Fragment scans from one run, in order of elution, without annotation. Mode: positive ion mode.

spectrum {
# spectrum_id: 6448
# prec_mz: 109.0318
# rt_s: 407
# Ion m/z;INTENSITY
40.985;4285
44.034;4285
44.911;4285
45.967;4285
49.077;4285
52.035;4285
53.042;10000
53.997;4285
54.911;4285
55.021;10000
59.043;4285
64.002;4285
65.042;5000
67.061;4285
68.038;4285
70.929;4285
77.897;4285
81.035;10000
}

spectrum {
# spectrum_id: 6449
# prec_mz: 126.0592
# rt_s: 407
# Ion m/z;INTENSITY
41.042;2500
42.032;2500
43.019;5000
44.015;2142
53.044;5000
54.011;2142
55.056;2500
57.037;2142
68.051;5000
69.039;2500
70.068;5000
80.051;5000
81.034;2500
84.049;5000
96.045;10000
97.060;2500
98.062;2500
108.045;2500
}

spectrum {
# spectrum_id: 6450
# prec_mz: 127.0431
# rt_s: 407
# Ion m/z;INTENSITY
40.955;2856
42.020;3333
42.902;2856
43.030;3333
45.024;2856
49.065;3333
53.037;10000
54.033;2856
55.022;6665
55.973;2856
57.050;2856
68.050;6665
70.067;3333
81.039;10000
83.017;3333
85.074;3333
109.027;3333
110.073;3333
}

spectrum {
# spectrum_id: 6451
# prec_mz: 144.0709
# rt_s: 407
# Ion m/z;INTENSITY
41.041;3215
43.018;3215
44.050;4285
53.041;5356
54.033;2142
55.019;7451
57.033;2142
69.036;10000
70.069;2142
71.054;3215
72.047;4285
80.050;3215
82.031;3215
83.014;4285
96.044;3215
97.030;2142
99.046;5356
144.071;3215
}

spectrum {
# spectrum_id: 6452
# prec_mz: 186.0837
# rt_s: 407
# Ion m/z;INTENSITY
43.018;2104
53.038;1198
56.052;1161
60.045;1499
68.052;1202
69.035;2253
70.067;1730
80.051;1884
81.035;2301
83.015;1150
84.047;3132
96.047;10000
97.031;2114
98.064;3997
109.032;2000
126.058;3740
138.058;5103
144.068;3779
}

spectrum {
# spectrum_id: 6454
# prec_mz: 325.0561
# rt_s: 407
# Ion m/z;INTENSITY
56.049;350
60.045;594
69.034;1226
70.068;387
72.049;479
80.050;531
81.036;1315
84.046;2294
96.048;6479
97.031;10000
98.064;3491
99.045;363
109.032;1005
110.063;488
113.036;461
126.060;3042
138.058;8633
144.070;2842
}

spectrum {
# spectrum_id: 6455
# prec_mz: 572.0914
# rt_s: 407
# Ion m/z;INTENSITY
69.033;1210
96.051;1210
97.031;10000
126.060;3630
129.095;1210
138.059;7837
161.179;1210
168.076;2421
190.175;1210
196.818;1210
201.125;1210
227.075;1210
244.067;1210
250.794;1210
263.235;1210
292.999;2421
324.161;1210
339.161;1210
}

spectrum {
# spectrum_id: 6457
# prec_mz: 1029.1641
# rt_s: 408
# Ion m/z;INTENSITY
97.033;177
126.060;267
138.059;1196
144.070;471
168.070;1020
186.081;3516
204.094;10000
405.018;198
608.108;1268
809.050;3225
1012.123;388
}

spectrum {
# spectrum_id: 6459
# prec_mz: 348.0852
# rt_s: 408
# Ion m/z;INTENSITY
97.031;386
136.067;10000
}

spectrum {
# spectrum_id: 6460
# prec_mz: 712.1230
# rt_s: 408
# Ion m/z;INTENSITY
97.033;502
136.067;10000
308.101;161
}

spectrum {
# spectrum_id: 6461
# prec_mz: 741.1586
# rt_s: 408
# Ion m/z;INTENSITY
60.046;212
97.033;141
138.058;283
144.070;283
168.068;424
171.130;141
186.079;1372
191.980;141
204.094;10000
205.093;212
292.991;141
308.106;141
405.026;994
592.041;141
608.108;141
}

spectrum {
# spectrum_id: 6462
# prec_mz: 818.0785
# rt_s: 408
# Ion m/z;INTENSITY
186.079;480
187.999;240
204.098;961
210.759;240
228.044;240
247.920;240
251.846;240
255.996;240
266.310;240
289.750;240
300.131;240
429.115;480
442.957;480
503.121;961
517.026;720
614.992;10000
646.066;3464
678.978;480
}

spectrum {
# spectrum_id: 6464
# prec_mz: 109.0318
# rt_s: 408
# Ion m/z;INTENSITY
40.925;4285
42.060;4285
42.924;4285
44.903;4285
47.957;4285
49.931;4285
50.050;4285
51.024;4285
53.044;10000
55.073;4285
57.042;4285
58.918;4285
59.037;4285
64.956;4285
65.955;4285
79.046;5000
81.055;5000
93.920;5000
}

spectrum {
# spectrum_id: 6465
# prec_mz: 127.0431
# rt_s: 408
# Ion m/z;INTENSITY
41.045;2500
41.998;2142
43.032;2500
47.003;2142
53.040;10000
55.022;2500
56.050;5000
56.935;2142
57.053;2142
57.968;2142
68.050;5000
69.038;2500
79.897;2500
81.034;5000
85.054;2500
97.046;2500
99.066;2500
109.027;2500
}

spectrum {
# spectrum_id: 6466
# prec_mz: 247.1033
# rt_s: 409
# Ion m/z;INTENSITY
56.050;395
83.039;197
84.047;395
119.039;395
121.073;197
136.064;10000
138.058;197
148.063;493
149.075;493
159.011;197
174.088;197
176.065;197
190.090;197
202.075;296
230.079;197
}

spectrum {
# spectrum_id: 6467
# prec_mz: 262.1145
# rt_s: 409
# Ion m/z;INTENSITY
46.032;423
70.031;845
74.025;1267
76.040;1691
82.963;845
84.044;8975
85.029;845
86.099;2434
87.047;845
130.053;10000
136.069;1691
138.061;845
142.039;1267
147.078;1267
182.054;845
184.977;2546
202.097;845
245.094;845
}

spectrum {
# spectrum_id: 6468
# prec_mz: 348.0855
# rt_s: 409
# Ion m/z;INTENSITY
97.031;462
136.067;10000
}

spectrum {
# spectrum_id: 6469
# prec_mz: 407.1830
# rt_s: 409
# Ion m/z;INTENSITY
60.045;477
69.034;109
84.046;759
96.048;319
97.033;539
98.061;238
119.036;160
126.058;3735
127.042;150
136.067;10000
138.059;2349
144.070;1851
168.070;766
186.083;2313
204.094;1683
}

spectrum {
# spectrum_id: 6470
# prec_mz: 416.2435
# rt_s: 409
# Ion m/z;INTENSITY
60.045;987
70.065;1481
84.046;1481
85.105;987
98.062;987
126.061;10000
127.089;987
129.058;987
138.056;4077
144.072;6919
168.072;2468
175.124;987
186.081;6050
187.091;987
203.075;987
204.094;4583
255.153;1974
416.241;7192
}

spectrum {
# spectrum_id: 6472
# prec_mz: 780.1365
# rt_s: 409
# Ion m/z;INTENSITY
70.949;172
129.023;172
138.058;172
169.994;172
186.083;858
200.946;343
204.094;2769
209.063;172
226.079;515
249.057;515
296.964;343
314.977;343
329.030;858
347.046;343
376.118;515
383.992;343
427.004;10000
630.081;343
}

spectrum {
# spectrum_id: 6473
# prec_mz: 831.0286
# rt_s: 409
# Ion m/z;INTENSITY
44.064;123
138.051;123
204.094;490
262.098;123
296.952;123
303.167;123
329.030;123
333.099;123
346.206;123
376.105;123
393.675;123
425.678;123
427.007;10000
506.993;245
668.272;123
701.593;123
718.956;123
831.039;2410
}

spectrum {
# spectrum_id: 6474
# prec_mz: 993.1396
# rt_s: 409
# Ion m/z;INTENSITY
65.890;784
135.144;784
153.038;784
190.901;784
267.808;784
273.224;784
340.731;784
422.113;784
427.004;8638
442.987;1567
464.967;784
506.977;784
523.279;784
646.080;2351
790.051;10000
831.035;2351
831.453;1567
993.140;3918
}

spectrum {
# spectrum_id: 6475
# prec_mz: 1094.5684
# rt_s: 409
# Ion m/z;INTENSITY
74.017;403
100.063;403
146.899;403
163.059;403
311.098;403
321.987;403
323.797;403
345.164;403
371.667;403
383.155;403
403.656;403
413.882;403
438.985;403
451.902;403
454.185;403
487.076;403
790.051;806
1094.565;10000
}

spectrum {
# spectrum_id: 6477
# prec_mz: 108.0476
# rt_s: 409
# Ion m/z;INTENSITY
40.962;8569
42.034;8569
42.989;8569
43.927;8569
44.926;8569
46.923;8569
47.998;8569
49.030;8569
50.002;8569
52.910;8569
53.044;8569
54.037;8569
60.046;8569
74.929;10000
78.040;10000
80.054;10000
81.046;10000
106.034;10000
}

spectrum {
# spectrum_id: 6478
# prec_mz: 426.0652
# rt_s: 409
# Ion m/z;INTENSITY
97.031;1188
119.036;120
136.065;10000
}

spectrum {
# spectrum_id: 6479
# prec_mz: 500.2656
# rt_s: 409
# Ion m/z;INTENSITY
92.027;499
97.031;1997
102.052;499
129.108;499
131.057;499
136.065;10000
159.080;499
170.040;499
176.965;499
197.078;499
223.115;499
233.900;499
250.107;999
255.155;999
299.119;499
364.922;499
385.205;999
500.266;6753
}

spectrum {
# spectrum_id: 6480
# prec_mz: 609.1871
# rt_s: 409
# Ion m/z;INTENSITY
60.045;420
84.047;197
96.048;157
97.033;197
126.058;547
127.062;273
138.059;1078
139.064;1075
144.070;1576
145.072;990
168.072;823
169.074;473
171.082;298
186.081;4988
187.083;3604
204.092;10000
205.099;7778
591.183;1641
}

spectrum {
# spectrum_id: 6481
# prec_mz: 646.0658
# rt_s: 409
# Ion m/z;INTENSITY
98.037;251
139.064;628
144.073;377
168.072;377
186.081;810
187.087;882
204.096;2239
205.097;1396
216.914;377
301.986;377
312.940;1068
330.960;377
363.013;502
442.981;10000
460.994;377
534.033;377
591.190;502
646.059;1097
}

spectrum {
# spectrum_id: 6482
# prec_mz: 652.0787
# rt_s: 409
# Ion m/z;INTENSITY
66.971;201
122.048;201
202.777;201
232.060;201
248.093;201
275.085;201
292.126;201
302.013;201
303.128;201
328.037;201
336.970;201
346.044;201
369.030;402
442.987;1302
448.994;10000
460.991;402
646.069;603
652.084;2371
}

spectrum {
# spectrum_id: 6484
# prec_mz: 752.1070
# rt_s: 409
# Ion m/z;INTENSITY
97.033;147
136.065;2185
232.094;1676
348.081;912
428.053;10000
444.109;381
524.083;7842
542.094;2766
664.133;364
}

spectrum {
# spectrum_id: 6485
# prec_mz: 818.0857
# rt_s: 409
# Ion m/z;INTENSITY
63.984;476
217.050;476
233.926;476
348.083;1427
403.805;476
429.101;476
442.981;476
462.177;476
517.032;476
520.306;476
532.462;476
534.016;476
537.113;476
542.094;476
544.017;476
615.003;10000
646.076;1903
774.439;952
}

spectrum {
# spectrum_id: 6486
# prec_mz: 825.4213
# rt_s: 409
# Ion m/z;INTENSITY
96.121;442
133.062;442
177.000;442
194.079;442
211.995;442
250.952;442
274.980;442
405.026;2211
422.041;442
451.457;442
467.461;442
484.960;442
501.042;442
510.254;442
614.999;1327
727.448;3579
809.030;2211
825.421;10000
}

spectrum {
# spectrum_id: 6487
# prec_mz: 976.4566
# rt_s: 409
# Ion m/z;INTENSITY
153.844;1527
204.086;3054
215.107;1527
274.091;1527
292.112;1527
320.193;4583
334.901;1527
427.024;3054
454.167;3054
523.295;9565
630.112;4583
657.255;4583
685.353;3054
774.059;3054
794.981;3054
825.413;6108
973.428;3054
976.456;10000
}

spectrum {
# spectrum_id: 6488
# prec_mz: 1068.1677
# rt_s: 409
# Ion m/z;INTENSITY
524.080;315
542.088;977
664.144;10000
665.151;106
946.121;142
1068.181;1415
}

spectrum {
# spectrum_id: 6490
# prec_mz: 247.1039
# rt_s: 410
# Ion m/z;INTENSITY
41.041;151
83.041;151
84.051;377
94.042;151
109.058;151
110.064;151
112.041;226
119.045;226
121.056;226
136.069;10000
148.065;992
149.075;518
164.060;226
174.079;226
176.063;301
190.080;226
202.077;301
230.073;226
}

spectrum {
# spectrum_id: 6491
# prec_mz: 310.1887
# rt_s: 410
# Ion m/z;INTENSITY
60.995;653
70.067;10000
76.024;1266
78.020;4653
84.047;2615
97.031;485
98.062;1615
116.076;2393
118.014;653
126.055;1505
130.051;1026
136.067;561
144.033;348
146.014;633
164.024;1119
177.000;374
180.072;413
213.130;9204
}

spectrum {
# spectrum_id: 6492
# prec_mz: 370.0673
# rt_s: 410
# Ion m/z;INTENSITY
70.068;2773
78.016;1110
97.028;1110
98.062;1110
116.073;1665
119.013;5986
120.971;9668
130.056;1110
136.067;2773
158.048;10000
164.019;1110
195.122;1110
202.081;1110
213.130;5454
216.995;1665
235.008;2773
250.098;2219
272.084;1665
}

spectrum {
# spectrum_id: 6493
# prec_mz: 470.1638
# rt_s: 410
# Ion m/z;INTENSITY
70.067;1658
97.030;2764
110.061;1658
130.053;2211
142.034;1658
179.050;3198
208.062;10000
227.115;2211
238.082;7500
243.050;2764
245.072;2764
256.094;5884
269.070;1658
274.100;3105
291.077;3618
386.118;8936
416.135;2211
434.155;3777
}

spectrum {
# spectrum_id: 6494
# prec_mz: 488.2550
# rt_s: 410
# Ion m/z;INTENSITY
45.903;652
70.069;326
84.083;979
88.040;326
116.080;652
129.106;10000
226.129;1632
227.107;652
244.149;1903
277.142;652
313.163;652
319.146;652
328.166;652
337.174;652
355.175;979
373.196;1305
386.115;652
391.191;652
}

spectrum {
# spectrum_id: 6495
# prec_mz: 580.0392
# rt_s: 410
# Ion m/z;INTENSITY
40.907;650
97.033;1300
129.103;1300
136.065;2600
173.184;650
178.086;650
216.916;650
250.114;1951
312.935;1300
355.186;1300
373.177;1300
386.030;2600
408.055;2600
465.219;1300
466.016;10000
484.004;1300
488.256;1951
562.028;1951
}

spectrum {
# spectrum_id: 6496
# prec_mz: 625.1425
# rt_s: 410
# Ion m/z;INTENSITY
60.046;319
97.033;568
126.058;182
138.061;665
144.066;421
168.072;610
186.081;3667
204.092;10000
274.989;182
292.994;109
405.026;751
465.998;146
}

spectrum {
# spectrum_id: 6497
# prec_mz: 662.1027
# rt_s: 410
# Ion m/z;INTENSITY
72.084;997
97.038;498
123.058;997
136.067;997
138.064;498
139.057;498
144.073;498
151.126;498
156.974;498
168.074;498
186.083;6250
204.094;10000
219.078;498
238.106;498
257.256;498
426.052;997
522.052;997
540.071;997
}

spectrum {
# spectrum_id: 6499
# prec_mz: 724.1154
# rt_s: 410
# Ion m/z;INTENSITY
97.031;238
136.067;3027
232.094;2316
250.107;196
348.086;299
428.056;10000
444.109;671
524.080;6265
542.088;3962
602.058;372
664.140;431
}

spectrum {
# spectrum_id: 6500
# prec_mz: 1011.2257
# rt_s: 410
# Ion m/z;INTENSITY
524.077;249
542.081;679
664.148;10000
1011.229;188
}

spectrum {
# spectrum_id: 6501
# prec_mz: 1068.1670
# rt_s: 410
# Ion m/z;INTENSITY
348.089;155
428.062;155
480.347;155
524.073;386
542.094;1074
662.078;155
664.140;10000
665.144;232
721.325;155
1011.229;155
1068.158;942
}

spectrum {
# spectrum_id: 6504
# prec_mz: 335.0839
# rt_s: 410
# Ion m/z;INTENSITY
62.965;685
80.051;685
81.035;1027
84.046;1027
85.030;685
97.034;1370
98.986;10000
109.032;2510
110.076;685
115.084;685
123.058;9219
124.065;685
127.043;1027
130.055;685
136.067;1027
149.031;685
165.003;685
173.023;1370
}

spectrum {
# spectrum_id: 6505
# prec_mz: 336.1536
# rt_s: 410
# Ion m/z;INTENSITY
46.030;253
70.031;253
74.025;380
81.035;253
83.062;253
84.046;6162
87.056;633
98.983;380
123.056;506
126.060;10000
133.066;2900
138.059;1344
144.068;380
168.070;506
181.062;506
186.083;506
204.098;506
211.086;506
}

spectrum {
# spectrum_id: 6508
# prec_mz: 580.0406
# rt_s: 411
# Ion m/z;INTENSITY
119.042;598
136.065;5620
232.100;896
250.096;598
312.935;598
330.947;896
348.097;896
350.018;598
351.972;598
386.030;1195
408.047;896
408.947;598
426.966;598
428.053;6479
444.117;598
466.007;10000
484.007;598
524.089;598
}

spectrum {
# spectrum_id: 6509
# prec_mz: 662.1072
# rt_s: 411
# Ion m/z;INTENSITY
44.955;2500
97.033;2500
123.058;2500
136.070;2500
205.014;2500
227.857;2500
232.090;2500
234.087;2500
251.106;5000
254.164;2500
262.282;2500
270.147;2500
416.048;5000
426.043;7500
428.050;5000
466.010;7500
522.058;10000
540.084;5000
}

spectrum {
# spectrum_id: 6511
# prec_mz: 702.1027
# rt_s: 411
# Ion m/z;INTENSITY
250.107;3542
270.057;615
296.967;1537
312.940;2773
314.984;615
330.952;1537
346.133;615
368.021;615
370.059;615
392.983;615
408.967;922
444.992;922
450.040;6499
466.013;8501
546.067;1230
562.048;3176
564.069;4854
580.045;10000
}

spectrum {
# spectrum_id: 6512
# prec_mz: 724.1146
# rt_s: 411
# Ion m/z;INTENSITY
97.035;294
103.079;294
136.064;2476
175.964;294
232.094;881
250.105;1727
288.126;587
444.989;587
466.025;1175
488.010;1791
524.073;587
545.224;587
562.031;881
566.043;881
580.048;1469
584.059;2245
602.058;10000
724.113;1937
}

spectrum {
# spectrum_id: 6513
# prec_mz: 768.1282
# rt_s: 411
# Ion m/z;INTENSITY
136.067;2612
159.066;701
232.092;701
250.105;701
261.134;10000
330.081;468
332.160;468
341.113;936
410.042;1169
428.050;2795
439.056;468
452.060;468
508.012;468
532.034;2573
548.079;468
602.071;936
628.064;5928
646.073;9907
}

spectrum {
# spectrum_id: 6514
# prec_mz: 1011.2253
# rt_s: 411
# Ion m/z;INTENSITY
428.047;103
524.070;220
542.084;844
664.148;10000
1011.229;139
}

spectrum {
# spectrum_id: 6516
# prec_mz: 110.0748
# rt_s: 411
# Ion m/z;INTENSITY
40.959;1053
42.037;1228
43.045;1228
46.041;1053
47.041;1053
49.062;2456
50.910;1053
54.038;1228
55.044;1228
56.050;10000
57.074;1053
57.986;1053
66.037;3684
69.046;2456
81.048;3684
82.055;4912
83.067;4912
93.049;6143
}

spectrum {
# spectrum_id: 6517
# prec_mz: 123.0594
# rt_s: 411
# Ion m/z;INTENSITY
42.034;670
51.025;208
53.039;1587
78.036;3723
79.042;142
80.051;10000
96.045;305
105.045;116
106.030;209
123.056;1256
}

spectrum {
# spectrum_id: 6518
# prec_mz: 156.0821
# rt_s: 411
# Ion m/z;INTENSITY
56.050;1062
66.034;201
68.051;839
80.052;171
81.048;889
82.055;2246
83.063;7925
93.047;4148
95.064;1006
110.074;10000
111.060;134
}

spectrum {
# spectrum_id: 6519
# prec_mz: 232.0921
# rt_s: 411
# Ion m/z;INTENSITY
41.040;1691
56.050;2255
70.067;2255
81.048;1691
82.058;3127
83.062;8389
93.049;5449
95.062;2255
97.034;1691
110.073;8633
136.067;10000
148.066;1691
162.084;2255
176.100;1691
186.085;2820
204.096;5410
214.085;2255
232.094;3303
}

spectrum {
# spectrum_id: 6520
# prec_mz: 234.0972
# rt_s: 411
# Ion m/z;INTENSITY
54.036;138
56.051;859
57.033;184
78.038;138
80.050;529
83.037;522
84.047;1869
96.049;184
106.030;466
111.050;313
112.043;184
123.059;10000
155.070;230
173.095;138
}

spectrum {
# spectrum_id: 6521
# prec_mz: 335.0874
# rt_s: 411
# Ion m/z;INTENSITY
56.051;149
57.035;223
69.036;149
75.048;298
80.051;149
81.035;1592
84.046;149
85.033;537
97.031;298
98.986;10000
109.033;1837
123.059;1964
124.065;149
127.046;847
145.055;298
163.066;489
173.027;1089
261.043;507
}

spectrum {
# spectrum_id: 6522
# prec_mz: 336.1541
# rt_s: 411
# Ion m/z;INTENSITY
56.048;170
74.028;227
81.036;227
84.046;5532
87.056;833
88.042;170
98.986;1414
109.030;227
116.038;227
126.058;10000
133.064;2646
138.058;1292
144.068;486
168.072;349
173.023;227
181.069;283
204.092;877
240.103;227
}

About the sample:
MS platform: ABI Sciex 6600 TripleTOF
Run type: pooled QC
Sample: chromatography: Reversed phase; ACQUITY UPLC BEH Amide (100 x 2.1mm,1.7um); sample source: MCF-7 cell; material: Breast cancer cells; treatment: quality control
Study: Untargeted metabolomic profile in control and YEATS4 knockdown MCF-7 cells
